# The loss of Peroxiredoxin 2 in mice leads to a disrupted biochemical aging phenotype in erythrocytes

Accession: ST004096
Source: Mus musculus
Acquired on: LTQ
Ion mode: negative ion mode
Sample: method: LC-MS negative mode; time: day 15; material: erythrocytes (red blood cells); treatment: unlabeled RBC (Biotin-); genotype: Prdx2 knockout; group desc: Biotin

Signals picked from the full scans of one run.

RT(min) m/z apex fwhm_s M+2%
5.50 502.4 3.2e3 5 -
5.50 598.2 1.2e4 4 -
5.50 852.5 1.2e4 5 -
5.50 647.9 1.1e4 5 -
5.50 519.5 1.0e4 6 -
5.50 211.2 1.0e4 3 -
5.50 197.1 6.0e3 7 -
5.50 452.7 5.7e3 3 -
5.50 485.3 4.8e3 5 -
5.51 423.8 1.1e4 4 -
5.51 392.3 1.0e4 11 -
5.51 251.3 8.9e3 8 -
5.51 391.1 7.2e3 8 -
5.51 146.1 7.1e3 13 -
5.51 244.2 5.5e3 10 -
5.51 688.3 4.6e3 4 -
5.51 744.5 4.2e3 5 -
5.51 531.6 3.0e3 3 -
5.52 660.7 1.2e4 9 -
5.52 401.7 1.0e4 2 -
5.52 438.5 8.9e3 3 -
5.52 368.4 7.9e3 2 -
5.52 99.2 7.6e3 3 -
5.52 274.7 7.2e3 5 -
5.52 522.6 7.1e3 6 -
5.52 361.1 6.8e3 5 -
5.52 116.2 6.6e3 6 -
5.52 344.2 5.9e3 3 -
5.52 260.0 5.2e3 6 -
5.52 235.3 5.1e3 8 -
5.52 845.9 5.1e3 2 -
5.52 914.4 4.9e3 2 -
5.52 906.0 4.7e3 6 -
5.52 136.2 4.3e3 3 -
5.52 237.3 4.1e3 8 -
5.52 134.3 1.2e4 20 -
5.52 627.0 1.1e4 3 -
5.52 464.5 1.1e4 2 -
5.52 399.8 9.2e3 2 -
5.52 794.6 6.7e3 5 -
5.52 482.4 6.0e3 3 -
5.52 677.7 5.3e3 5 -
5.52 828.1 4.9e3 3 -
5.52 705.4 4.6e3 4 -
5.52 599.9 4.4e3 3 -
5.52 289.3 4.2e3 11 -
5.52 768.5 3.7e3 4 -
5.52 629.3 3.3e3 3 -
5.52 787.6 1.9e3 2 -
5.53 639.4 9.9e3 4 -
5.53 668.7 9.4e3 3 -
5.53 356.5 8.3e3 6 -
5.53 354.5 7.3e3 6 -
5.53 495.5 7.2e3 2 -
5.53 178.2 6.5e3 9 -
5.53 434.5 5.7e3 9 -
5.53 273.4 5.6e3 9 -
5.53 428.4 5.0e3 3 -
5.53 202.2 4.9e3 4 -
5.53 130.2 4.8e3 6 -
5.53 616.6 4.0e3 6 -
5.53 918.1 2.9e3 3 -
5.53 722.4 1.2e4 6 -
5.53 644.8 7.9e3 5 -
5.53 870.2 7.1e3 3 -
5.53 614.0 5.8e3 3 -
5.53 170.3 5.6e3 3 -
5.53 463.5 5.2e3 7 -
5.53 804.4 4.6e3 5 -
5.53 709.7 4.5e3 9 -
5.53 529.3 3.5e3 2 -
5.53 797.5 3.4e3 2 -
5.53 413.5 3.2e3 5 -
5.53 837.6 2.9e3 4 -
5.53 916.4 2.9e3 3 -
5.53 218.1 2.8e3 3 -
5.53 700.6 2.5e3 5 -
5.54 762.7 8.2e3 3 -
5.54 613.1 7.2e3 3 -
5.54 162.3 7.0e3 6 -
5.54 868.3 5.7e3 4 -
5.54 412.7 5.4e3 3 -
5.54 556.0 5.3e3 5 -
5.54 421.5 5.1e3 6 -
5.54 881.1 5.1e3 3 -
5.54 652.1 4.6e3 4 -
5.54 684.3 4.4e3 3 -
5.54 337.3 3.9e3 4 -
5.54 240.3 3.7e3 4 -
5.54 596.9 3.1e3 4 -
5.54 389.8 3.0e3 1 -
5.55 341.4 1.2e4 4 -
5.55 649.7 1.2e4 6 -
5.55 383.4 1.0e4 2 -
5.55 662.8 9.6e3 3 -
5.55 201.3 7.9e3 2 -
5.55 398.2 7.7e3 3 -
5.55 408.8 6.9e3 4 -
5.55 676.6 6.7e3 10 -
5.55 450.5 5.1e3 2 -
